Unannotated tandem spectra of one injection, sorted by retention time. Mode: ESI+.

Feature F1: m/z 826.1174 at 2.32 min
622.026 100 / 188.070 39 / 205.095 16
623.032 8 / 146.059 7 / 147.112 5

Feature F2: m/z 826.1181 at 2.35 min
622.029 100 / 188.068 67 / 205.097 31
623.027 23 / 146.062 12 / 325.109 9
189.076 7 / 173.093 6 / 185.114 6
132.082 6 / 499.251 5 / 115.043 5
159.092 5 / 624.051 5 / 144.063 5
147.064 4 / 178.088 4 / 312.117 4
406.075 4 / 168.062 4 / 198.096 4
765.279 4

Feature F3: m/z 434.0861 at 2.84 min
230.042 100 / 208.061 69 / 162.054 36
282.029 22 / 209.064 10 / 246.005 7
163.058 7 / 300.035 7 / 210.062 6
169.133 6 / 136.077 5 / 170.061 5
380.227 5 / 264.012 4 / 261.093 4

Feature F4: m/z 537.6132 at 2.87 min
208.059 100 / 162.055 55 / 453.058 52
190.049 38 / 201.124 23 / 173.127 21
209.063 15 / 471.069 13 / 440.259 13
282.031 12 / 454.059 7 / 191.053 7
213.155 6 / 316.138 6 / 455.067 5
382.127 5 / 441.256 4

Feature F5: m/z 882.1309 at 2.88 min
469.032 100 / 468.025 66 / 424.034 40
208.060 34 / 470.036 27 / 471.029 21
396.035 16 / 425.037 12 / 378.029 12
442.043 8 / 209.061 7 / 162.057 7
466.034 6 / 467.035 6 / 379.026 6
486.036 4 / 190.048 4 / 263.140 4
422.039 4

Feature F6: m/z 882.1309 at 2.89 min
469.031 100 / 468.023 68 / 424.033 35
470.034 34 / 208.059 33 / 396.037 16
471.035 10 / 378.026 9 / 190.050 8
425.041 7 / 442.047 7 / 467.033 6
209.060 5 / 265.155 5

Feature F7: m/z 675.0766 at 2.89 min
469.031 100 / 396.038 81 / 208.059 69
378.026 58 / 424.024 44 / 162.056 41
425.035 23 / 399.062 17 / 442.042 17
423.023 17 / 379.028 17 / 398.052 16
397.036 15 / 382.027 15 / 470.030 13
468.018 13 / 471.031 13 / 190.048 11
120.079 11 / 422.021 11 / 136.076 10
216.096 9 / 380.036 9 / 430.185 8
443.222 8 / 197.131 8 / 217.121 8
467.175 8

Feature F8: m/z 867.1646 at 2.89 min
453.058 100 / 471.072 55 / 208.059 40
245.183 21 / 162.055 13 / 454.060 12
209.066 12 / 190.050 10 / 116.071 8
229.159 7 / 163.060 7 / 199.190 7
288.134 6 / 660.332 6 / 282.035 6
231.045 6 / 471.015 5 / 657.362 5
551.207 5 / 558.250 5 / 557.286 5
191.056 5 / 230.037 5 / 354.202 5
302.146 5 / 448.114 5 / 248.107 5
84.050 5

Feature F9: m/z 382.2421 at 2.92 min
234.123 100 / 223.154 41 / 110.070 31
235.128 20 / 251.146 18 / 178.132 18
171.149 12 / 116.074 11 / 206.122 9
239.149 9 / 128.072 8 / 150.055 8
136.080 8 / 183.112 8 / 224.157 8
338.151 8 / 201.126 7 / 146.063 7
278.116 7 / 130.086 7 / 260.099 6
129.102 6 / 150.095 6 / 156.076 6
199.072 6 / 233.088 6 / 167.079 6
225.109 6

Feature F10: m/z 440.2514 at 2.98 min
352.151 100 / 369.176 58 / 246.108 41
423.224 38 / 253.084 36 / 107.051 36
440.251 34 / 247.115 29 / 110.070 18
353.155 16 / 121.029 16 / 254.083 16
147.047 15 / 370.171 15 / 225.075 14
204.101 11 / 204.121 11 / 424.230 11
170.061 10 / 189.061 10 / 245.169 10
136.077 10 / 351.163 10 / 324.157 10
112.109 10 / 183.149 9 / 225.096 9
169.096 9

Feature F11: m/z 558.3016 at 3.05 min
439.186 100 / 422.158 25 / 215.140 15
243.132 13 / 323.091 11 / 440.189 11
531.315 9 / 200.102 7 / 330.115 7
423.164 6 / 225.122 6 / 348.132 5
197.129 5 / 201.123 5 / 244.132 4
136.078 4 / 201.057 4 / 315.128 4
215.104 4 / 324.185 4

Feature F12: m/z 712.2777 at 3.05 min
348.129 100 / 330.121 44 / 331.116 10
349.133 10 / 200.134 10 / 345.149 6
710.383 6 / 407.744 6 / 350.125 6
273.101 6 / 362.166 6 / 414.206 6
185.095 5 / 185.165 5 / 173.126 5
98.062 5 / 255.103 5 / 183.149 4
341.176 4 / 582.055 4 / 97.030 4
136.067 4 / 285.123 4 / 381.065 4

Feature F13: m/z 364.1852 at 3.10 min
110.072 100 / 120.082 47 / 121.084 29
84.079 21 / 136.089 18 / 144.081 17
192.075 16 / 116.075 16 / 158.101 16
137.056 14 / 206.094 14 / 169.136 13
86.099 13 / 204.091 13 / 166.045 13
155.116 12 / 133.066 12 / 91.056 12
149.025 12 / 148.084 11 / 129.104 11
185.108 11 / 157.137 11 / 223.116 10
222.131 10 / 217.116 10 / 157.083 10
215.081 10

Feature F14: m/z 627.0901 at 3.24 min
364.047 100 / 437.039 43 / 365.055 42
436.034 40 / 136.076 35 / 363.039 35
146.062 25 / 392.040 24 / 237.005 23
346.041 19 / 350.034 18 / 624.046 18
120.082 18 / 213.122 18 / 438.047 18
192.063 18 / 409.042 17 / 391.029 15
171.111 15 / 347.040 14 / 187.106 14
201.120 14 / 422.158 13 / 349.062 13
366.053 13 / 454.045 13 / 173.126 13
104.050 12

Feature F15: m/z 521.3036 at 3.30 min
185.126 100 / 185.092 45 / 157.132 41
473.276 32 / 197.129 31 / 201.123 31
169.132 27 / 272.158 24 / 229.114 22
284.159 19 / 291.108 17 / 173.131 17
247.137 17 / 120.083 16 / 187.105 16
215.139 16 / 385.733 16 / 86.099 16
264.135 15 / 467.238 15 / 219.147 14
265.112 14 / 171.112 13 / 200.139 13
249.115 13 / 273.157 12 / 474.287 12
298.171 11

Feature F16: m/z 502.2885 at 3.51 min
236.129 100 / 206.118 30 / 137.061 25
324.226 14 / 307.200 14 / 235.142 13
130.089 13 / 205.132 13 / 86.098 11
207.124 10 / 502.296 10 / 237.130 10
199.184 10 / 250.141 9 / 253.155 9
120.082 9 / 177.056 9 / 173.127 8
229.154 8 / 110.073 8 / 223.139 7
129.102 7 / 179.073 7 / 201.125 7
128.108 7 / 245.149 6 / 221.126 6
211.143 6

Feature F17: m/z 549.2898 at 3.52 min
223.142 100 / 251.138 50 / 263.140 37
120.080 37 / 201.122 22 / 192.103 19
86.098 18 / 116.071 18 / 227.104 17
224.142 16 / 205.093 16 / 217.120 16
171.112 15 / 110.067 15 / 146.083 14
206.112 14 / 185.135 13 / 270.142 13
216.142 12 / 215.142 12 / 187.109 12
197.130 12 / 259.153 11 / 213.089 11
264.138 11 / 327.129 10 / 249.123 10
230.112 10

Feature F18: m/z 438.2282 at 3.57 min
147.045 100 / 292.201 67 / 204.100 67
201.054 60 / 323.093 49 / 422.158 45
294.217 44 / 274.190 37 / 206.115 33
256.064 29 / 275.180 23 / 245.150 21
120.081 20 / 211.144 19 / 277.191 19
298.102 15 / 229.151 15 / 207.116 15
223.146 14 / 291.058 14 / 221.132 14
203.121 13 / 295.216 13 / 324.092 12
205.104 12 / 423.167 11 / 136.074 10
218.118 10

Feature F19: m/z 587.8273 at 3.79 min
187.143 100 / 215.138 25 / 188.146 13
229.155 13 / 180.099 11 / 147.112 11
263.138 9 / 129.102 8 / 116.068 7
586.312 6 / 359.164 6 / 585.304 6
197.124 6 / 229.113 6 / 373.277 6
470.247 5 / 356.160 5 / 469.244 5
504.333 5 / 143.122 5 / 567.298 5
303.163 5 / 120.076 4 / 358.221 4
228.129 4 / 357.156 4 / 489.287 4
311.163 4

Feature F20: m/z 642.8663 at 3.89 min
212.101 100 / 295.137 82 / 408.223 72
296.132 34 / 589.302 33 / 313.149 29
215.136 28 / 409.205 26 / 187.142 20
278.115 20 / 381.208 20 / 426.240 20
390.207 19 / 385.255 18 / 642.865 17
136.073 16 / 213.120 16 / 295.179 15
279.100 15 / 348.727 15 / 229.156 14
171.111 14 / 486.309 13 / 188.152 13
408.175 12 / 183.144 12 / 272.169 12
285.159 12

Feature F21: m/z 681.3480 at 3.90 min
203.122 100 / 231.117 48 / 175.119 25
417.246 24 / 284.143 22 / 215.137 21
530.330 18 / 351.086 18 / 263.134 16
304.161 14 / 661.357 14 / 230.080 14
204.122 13 / 679.378 13 / 185.142 13
303.171 11 / 339.221 11 / 229.157 11
269.120 11 / 364.199 11 / 379.167 10
678.294 10 / 278.118 10 / 343.131 10
285.149 10 / 592.790 10 / 626.350 10
326.183 10

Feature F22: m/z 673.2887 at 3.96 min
673.287 100 / 344.171 95 / 343.165 34
469.253 29 / 548.204 24 / 345.171 14
549.207 9 / 470.264 8 / 180.101 5
279.131 4 / 201.123 4 / 187.140 4

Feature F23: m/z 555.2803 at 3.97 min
136.039 100 / 180.103 25 / 221.128 24
265.152 15 / 555.285 15 / 206.112 14
511.248 12 / 130.065 11 / 159.089 11
229.155 10 / 191.068 9 / 137.041 9
147.118 9 / 147.076 9 / 198.093 8
309.158 8 / 249.119 8 / 215.153 8
201.058 8 / 201.107 8 / 116.069 7
181.101 7 / 327.211 7 / 271.087 7
282.138 7 / 299.083 6 / 138.048 6
156.076 6

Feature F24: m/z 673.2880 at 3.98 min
344.170 100 / 673.289 68 / 343.165 46
548.201 29 / 469.254 28 / 345.177 18
180.103 10 / 244.134 9 / 263.140 7
468.246 7 / 116.073 6 / 549.200 6
550.203 6 / 215.139 5 / 470.256 4
425.111 4 / 244.097 4 / 132.101 4

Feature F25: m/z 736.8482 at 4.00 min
474.227 100 / 301.127 39 / 273.133 39
736.852 22 / 475.238 17 / 573.292 16
487.191 12 / 302.134 11 / 358.148 8
263.141 8 / 180.099 8 / 474.181 7
376.156 7 / 274.121 6 / 437.173 6
730.291 6 / 229.153 6 / 574.303 6
393.221 6 / 284.094 6 / 261.148 6
232.143 6 / 312.190 6 / 488.219 5
167.071 5 / 733.380 5 / 734.444 5
303.174 5

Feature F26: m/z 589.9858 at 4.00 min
200.138 100 / 329.169 49 / 263.138 49
301.177 42 / 86.099 31 / 228.132 21
587.302 20 / 116.069 20 / 330.168 19
476.232 18 / 155.118 16 / 215.104 15
110.070 14 / 588.303 14 / 188.093 14
458.225 13 / 311.161 12 / 312.158 11
215.141 11 / 229.137 10 / 201.144 10
260.197 9 / 213.095 9 / 588.343 9
373.181 9 / 300.195 9 / 187.144 9
251.149 9

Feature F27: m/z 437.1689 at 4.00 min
378.095 100 / 420.140 24 / 379.098 24
349.068 16 / 346.066 7 / 367.086 7
421.149 7 / 348.089 7 / 366.093 6
350.078 6 / 110.068 5 / 180.102 5
306.044 5 / 319.057 5 / 316.058 5

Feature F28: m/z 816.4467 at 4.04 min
229.154 100 / 261.157 41 / 374.244 28
489.308 27 / 233.166 25 / 425.267 18
293.115 17 / 489.227 15 / 116.071 14
177.053 13 / 180.104 13 / 197.126 13
137.062 11 / 169.131 10 / 490.307 10
450.239 9 / 195.091 9 / 653.358 9
147.115 9 / 230.157 9 / 588.294 8
342.188 8 / 375.244 8 / 446.243 8
199.189 8 / 185.128 8 / 259.005 8
471.181 7

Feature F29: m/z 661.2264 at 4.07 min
295.094 100 / 296.099 18 / 267.100 15
333.176 8 / 313.106 7 / 196.131 4

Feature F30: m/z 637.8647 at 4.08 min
227.174 100 / 199.179 77 / 326.243 50
263.137 28 / 425.308 23 / 327.244 18
357.162 15 / 199.142 13 / 375.163 11
196.135 10 / 347.163 10 / 171.146 10
295.099 10 / 228.173 9 / 489.305 9
376.214 9 / 362.202 8 / 229.149 8
404.226 7 / 313.109 7 / 475.297 7
504.243 7 / 120.083 7 / 86.099 7
264.138 7 / 397.311 7 / 522.277 6
590.304 6

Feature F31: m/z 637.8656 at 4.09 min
227.174 100 / 326.242 41 / 199.182 33
263.140 20 / 425.311 19 / 504.240 12
196.133 12 / 357.158 9 / 228.176 9
345.172 9 / 475.282 9 / 199.144 8
213.158 8 / 247.146 8 / 213.123 7
343.165 7 / 136.081 7 / 362.211 7
396.191 7 / 175.120 6 / 588.361 6
116.072 6 / 129.057 6 / 200.180 6
293.150 6 / 211.140 6 / 235.110 6
227.126 6

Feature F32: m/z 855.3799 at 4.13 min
603.233 100 / 323.091 32 / 604.237 29
439.182 27 / 576.246 13 / 229.151 12
236.127 11 / 324.096 10 / 440.184 9
575.241 9 / 315.121 8 / 298.100 8
855.385 8 / 213.124 8 / 479.173 7
215.145 7 / 120.082 7 / 473.170 7
359.154 6 / 333.140 6 / 279.125 6
422.150 5 / 312.197 5 / 180.101 5
603.130 5 / 503.283 5 / 513.243 5
233.079 5

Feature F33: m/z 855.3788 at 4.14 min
603.236 100 / 604.233 49 / 439.189 46
315.132 26 / 479.184 24 / 323.091 21
297.122 15 / 167.070 12 / 422.155 12
229.157 11 / 577.265 11 / 298.105 11
333.138 10 / 253.151 10 / 575.238 9
236.133 8 / 576.237 8 / 423.162 7
213.120 7 / 215.140 7 / 401.180 7
605.244 7 / 197.131 7 / 299.113 7
855.379 7 / 263.140 7 / 353.187 7
316.121 6

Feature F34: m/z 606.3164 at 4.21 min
206.117 100 / 440.254 50 / 277.187 47
458.261 40 / 441.253 19 / 606.320 13
207.120 13 / 459.264 12 / 234.110 9
120.082 9 / 236.085 8 / 295.163 8
299.143 8 / 293.184 7 / 314.181 7
263.145 6 / 278.194 6 / 86.100 6
202.102 6 / 110.071 5 / 87.103 5
230.164 5 / 229.093 5 / 223.143 5
263.096 5 / 116.074 5 / 107.052 4
236.133 4

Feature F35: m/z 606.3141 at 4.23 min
206.116 100 / 277.190 49 / 440.253 36
458.265 33 / 441.247 17 / 207.120 16
278.194 11 / 459.267 10 / 236.126 7
606.319 6 / 442.260 6 / 120.080 5
234.115 5 / 299.139 4 / 293.181 4

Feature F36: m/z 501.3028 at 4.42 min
245.164 100 / 217.168 65 / 273.158 39
228.046 24 / 229.155 21 / 98.098 17
134.095 14 / 274.164 14 / 86.098 11
246.167 11 / 132.079 9 / 116.068 9
218.172 8 / 256.038 7 / 213.128 7
157.099 6 / 229.079 6 / 126.021 6
245.131 6 / 200.145 6 / 147.080 6
110.070 5 / 159.120 5 / 144.080 5
105.068 5 / 201.123 5 / 193.119 4
498.325 4

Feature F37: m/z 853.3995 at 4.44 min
587.233 100 / 323.090 82 / 617.250 66
439.184 46 / 588.245 32 / 853.404 28
324.092 23 / 618.258 23 / 589.252 20
263.136 16 / 590.253 14 / 315.134 13
267.165 11 / 560.256 10 / 177.055 10
619.271 10 / 411.184 9 / 167.069 9
421.175 9 / 179.073 9 / 807.985 8
440.189 8 / 244.133 8 / 422.150 8
441.192 8 / 277.207 7 / 201.049 7
559.244 7

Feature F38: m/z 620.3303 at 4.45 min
540.006 100 / 277.194 38 / 477.985 37
558.015 35 / 393.971 28 / 206.116 27
415.969 21 / 454.273 19 / 475.996 19
472.278 18 / 455.978 16 / 86.098 15
180.103 15 / 278.189 14 / 413.976 12
263.141 11 / 541.018 11 / 466.229 9
116.067 8 / 313.173 8 / 455.278 8
250.106 8 / 289.937 8 / 373.181 7
229.152 7 / 233.162 7 / 559.017 6
199.104 6

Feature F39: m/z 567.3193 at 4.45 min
567.318 100 / 311.176 94 / 234.149 22
312.184 20 / 116.074 17 / 339.175 16
188.145 15 / 131.052 15 / 86.096 15
180.090 14 / 340.168 13 / 175.148 13
565.399 13 / 216.135 12 / 225.159 12
300.195 11 / 297.169 11 / 340.195 10
277.218 10 / 565.354 10 / 353.247 10
355.255 10 / 411.108 10 / 247.140 10
157.103 10 / 260.151 9 / 175.120 9
243.140 9

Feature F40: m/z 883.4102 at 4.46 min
617.248 100 / 323.090 46 / 618.253 43
439.184 35 / 589.256 24 / 493.196 11
619.255 9 / 440.189 9 / 324.099 8
267.167 8 / 422.163 8 / 590.255 6
250.142 6 / 315.134 6 / 883.413 6
347.157 5

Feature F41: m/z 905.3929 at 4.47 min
905.395 100 / 480.280 10 / 482.224 9
530.309 9 / 903.389 8 / 203.070 7
501.243 7 / 537.299 6 / 187.146 6
292.130 6 / 471.259 6 / 233.156 6
506.209 6 / 392.176 6 / 507.137 6
249.190 6 / 282.106 6 / 166.074 6
169.051 6 / 295.226 5 / 496.232 5
591.269 5 / 229.159 5 / 632.167 5
592.262 5 / 253.200 5 / 277.162 5
343.226 5

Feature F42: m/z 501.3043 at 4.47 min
187.144 100 / 245.165 61 / 217.170 38
215.136 27 / 273.160 27 / 249.124 19
277.112 17 / 243.133 14 / 228.046 13
456.265 13 / 271.175 12 / 110.073 11
101.073 11 / 116.061 10 / 499.324 10
168.101 10 / 162.054 9 / 120.085 9
245.130 9 / 261.152 9 / 142.122 8
189.089 8 / 229.156 8 / 177.106 8
390.187 8 / 175.116 8 / 281.225 8
199.183 7

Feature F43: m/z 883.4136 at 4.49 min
617.246 100 / 618.255 35 / 323.092 32
439.188 24 / 589.256 19 / 615.228 19
883.408 13 / 315.129 12 / 493.200 11
325.102 9 / 353.101 8 / 324.093 8
619.254 8 / 590.246 7 / 177.059 7
440.184 7 / 250.139 6 / 437.163 6
590.284 6 / 229.159 6 / 267.170 6
482.222 6 / 376.189 6 / 422.156 6
421.164 6 / 616.235 6 / 268.163 6
149.059 5

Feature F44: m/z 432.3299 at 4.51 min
118.087 100 / 240.103 12 / 173.133 10
119.092 9 / 121.100 8 / 368.219 7
93.071 7 / 109.105 7 / 432.329 7
255.211 6 / 169.069 6 / 102.057 6
151.112 5 / 185.129 5 / 125.101 5
209.151 5 / 254.171 5 / 166.067 5
192.139 5 / 133.098 5 / 222.096 5
256.130 5 / 319.198 5 / 311.131 4
209.128 4 / 241.160 4 / 209.102 4
352.218 4

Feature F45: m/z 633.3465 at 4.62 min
264.122 100 / 377.205 57 / 405.199 19
229.152 15 / 378.212 15 / 116.070 12
265.125 11 / 129.104 8 / 187.146 7
631.338 7 / 406.206 7 / 265.106 7
167.067 6 / 213.067 6 / 173.121 6
270.133 6 / 355.292 6 / 359.199 6
201.145 6 / 181.044 6 / 266.125 6
289.091 5 / 225.167 5 / 295.153 5
185.136 5 / 340.144 5 / 177.055 5
233.085 5

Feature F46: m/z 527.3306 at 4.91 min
156.076 100 / 110.073 44 / 512.350 42
144.065 33 / 494.340 33 / 331.081 32
148.076 29 / 455.283 24 / 473.306 23
474.302 18 / 475.316 16 / 146.076 15
93.071 14 / 120.082 12 / 177.055 12
201.125 11 / 179.071 11 / 456.297 11
377.290 10 / 136.074 10 / 513.350 10
297.193 10 / 126.057 10 / 182.096 9
213.126 9 / 130.087 9 / 360.247 9
330.241 9

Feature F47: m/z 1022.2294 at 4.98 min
373.271 100 / 817.581 73 / 391.282 61
818.583 40 / 355.261 32 / 374.275 27
409.292 24 / 392.285 16 / 356.264 10
819.587 10 / 410.297 7

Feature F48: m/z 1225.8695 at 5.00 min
817.582 100 / 818.585 51 / 373.271 35
391.282 25 / 819.586 14 / 409.293 13
355.260 10 / 374.275 10 / 392.285 7
799.573 4

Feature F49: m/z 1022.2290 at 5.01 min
373.271 100 / 391.282 51 / 817.582 38
355.262 34 / 818.584 28 / 374.276 26
392.284 18 / 409.292 17 / 356.263 13
375.280 7 / 819.592 5 / 407.275 5

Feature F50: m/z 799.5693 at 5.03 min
355.260 100 / 341.246 86 / 373.270 69
379.294 53 / 359.257 51 / 374.273 32
361.283 25 / 356.264 18 / 293.204 15
380.297 15 / 512.273 13 / 391.290 12
259.172 11 / 337.243 10 / 147.041 10
199.149 9 / 262.143 9 / 263.143 9
371.253 8 / 357.243 8 / 159.115 7
295.222 7 / 377.186 7 / 393.082 7
147.114 7 / 389.253 7 / 207.139 7
513.288 6

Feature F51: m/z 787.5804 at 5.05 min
379.293 100 / 361.283 62 / 380.296 24
362.286 13

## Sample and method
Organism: Mus musculus
MS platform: maXis 4G
Study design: Mice were gavaged with vehicle or bile acids (glycocholic, taurocholic, a mix of novel phenylalanocholic, leucocholic and tyrosocholic acids, and PLT). Feces, blood and gut and liver tissues were sampled to follow bile acid metabolism and distribution.
Preparation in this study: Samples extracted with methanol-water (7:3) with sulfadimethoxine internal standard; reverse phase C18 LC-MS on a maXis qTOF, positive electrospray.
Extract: methanol-water (7:3)
Material: feces
Treatment: vehicle
Data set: Bile acids gavage experiment
Repository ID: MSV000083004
